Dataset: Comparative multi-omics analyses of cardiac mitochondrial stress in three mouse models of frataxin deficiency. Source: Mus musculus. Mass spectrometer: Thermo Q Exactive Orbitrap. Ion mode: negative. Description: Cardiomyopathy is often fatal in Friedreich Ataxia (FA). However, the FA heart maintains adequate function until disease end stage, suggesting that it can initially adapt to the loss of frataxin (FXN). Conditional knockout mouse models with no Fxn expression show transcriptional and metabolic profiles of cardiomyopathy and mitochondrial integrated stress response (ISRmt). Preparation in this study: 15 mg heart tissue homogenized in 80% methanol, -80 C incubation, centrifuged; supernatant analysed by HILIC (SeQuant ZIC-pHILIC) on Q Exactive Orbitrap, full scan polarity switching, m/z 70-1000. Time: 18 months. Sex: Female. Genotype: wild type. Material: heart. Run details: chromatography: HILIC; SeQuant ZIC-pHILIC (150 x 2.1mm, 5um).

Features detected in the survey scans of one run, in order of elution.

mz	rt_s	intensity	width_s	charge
331.055	689	4.7e4	11	-
157.062	689	4.5e4	16	-
257.176	689	4.3e4	130	-
353.028	689	3.7e4	10	-
211.001	689	3.5e4	16	-
280.104	689	3.2e4	8	-
215.960	689	3.1e4	13	-
117.075	689	3.0e4	72	-
162.056	689	2.9e4	43	-
127.034	689	2.8e4	34	-
183.971	691	1.7e5	16	-
244.014	691	1.0e5	16	-
193.035	691	7.6e4	18	-
478.099	691	5.5e4	11	-
227.960	691	3.3e4	12	-
144.992	691	3.3e4	14	-
153.056	691	3.2e4	16	-
337.052	691	2.3e4	6	-
128.045	691	2.1e4	18	-
655.106	691	1.9e4	6	-
337.063	692	1.7e5	13	1
317.057	692	1.1e5	12	-
146.289	692	8.1e4	10	-
152.002	692	7.9e4	13	-
96.009	692	7.3e4	420	-
204.030	692	6.0e4	14	-
129.032	692	5.5e4	25	-
335.065	692	5.5e4	16	-
203.067	692	5.1e4	12	-
228.036	692	5.0e4	16	-
293.043	692	4.1e4	10	-
135.056	692	3.3e4	11	-
175.051	692	2.9e4	10	-
137.011	692	2.7e4	8	-
244.023	693	1.1e5	14	-
329.045	693	5.0e4	12	-
185.057	693	4.6e4	16	-
266.005	693	4.1e4	13	-
143.046	693	3.6e4	49	-
146.475	693	3.5e4	6	-
151.026	693	2.7e4	19	-
187.072	693	2.7e4	17	-
682.127	694	1.4e5	16	1
455.095	694	1.4e5	11	-
416.141	694	8.9e4	10	-
146.027	694	8.7e4	13	-
788.088	694	7.4e4	16	-
158.046	694	7.2e4	414	-
146.070	694	4.6e4	7	-
146.021	694	4.3e4	8	-
768.108	694	4.1e4	13	-
131.091	694	4.0e4	83	-
121.041	694	3.4e4	12	-
595.166	694	3.1e4	5	-
486.092	694	3.0e4	11	-
192.991	694	2.2e4	10	-
634.152	695	1.4e5	8	-
122.000	695	1.0e5	228	-
152.046	695	5.1e4	50	-
116.934	695	5.0e4	60	-
165.067	695	4.7e4	375	-
150.001	695	4.4e4	48	-
139.999	695	4.1e4	27	-
125.900	695	3.1e4	5	-
128.019	695	2.5e4	13	-
132.023	697	1.5e5	10	-
156.005	697	9.1e4	48	-
251.052	697	6.7e4	20	-
324.086	697	4.5e4	10	-
337.078	697	3.3e4	14	-
633.123	697	3.0e4	14	-
573.127	697	2.9e4	6	-
595.109	697	2.6e4	7	-
302.055	698	9.7e4	13	-
303.042	698	3.9e4	6	-
557.080	698	3.0e4	15	-
789.091	698	2.9e4	13	-
662.130	698	2.9e4	11	-
181.025	698	2.3e4	23	-
191.046	698	2.3e4	14	-
185.045	698	2.3e4	21	-
239.140	698	2.1e4	11	-
294.083	699	1.5e5	9	-
626.603	699	6.3e4	9	-
441.080	699	4.9e4	7	-
533.105	699	3.9e4	11	-
232.094	699	3.0e4	9	-
218.067	700	1.8e5	12	-
487.100	700	1.4e5	12	-
402.125	700	7.8e4	12	-
252.055	700	6.3e4	13	-
113.061	700	4.4e4	61	-
523.076	700	3.4e4	7	-
166.072	700	3.1e4	62	-
160.040	700	3.0e4	27	-
428.026	700	2.7e4	10	-
127.076	700	2.7e4	51	-
195.041	700	2.6e4	11	-
118.030	700	2.5e4	15	-
187.010	700	2.4e4	27	-
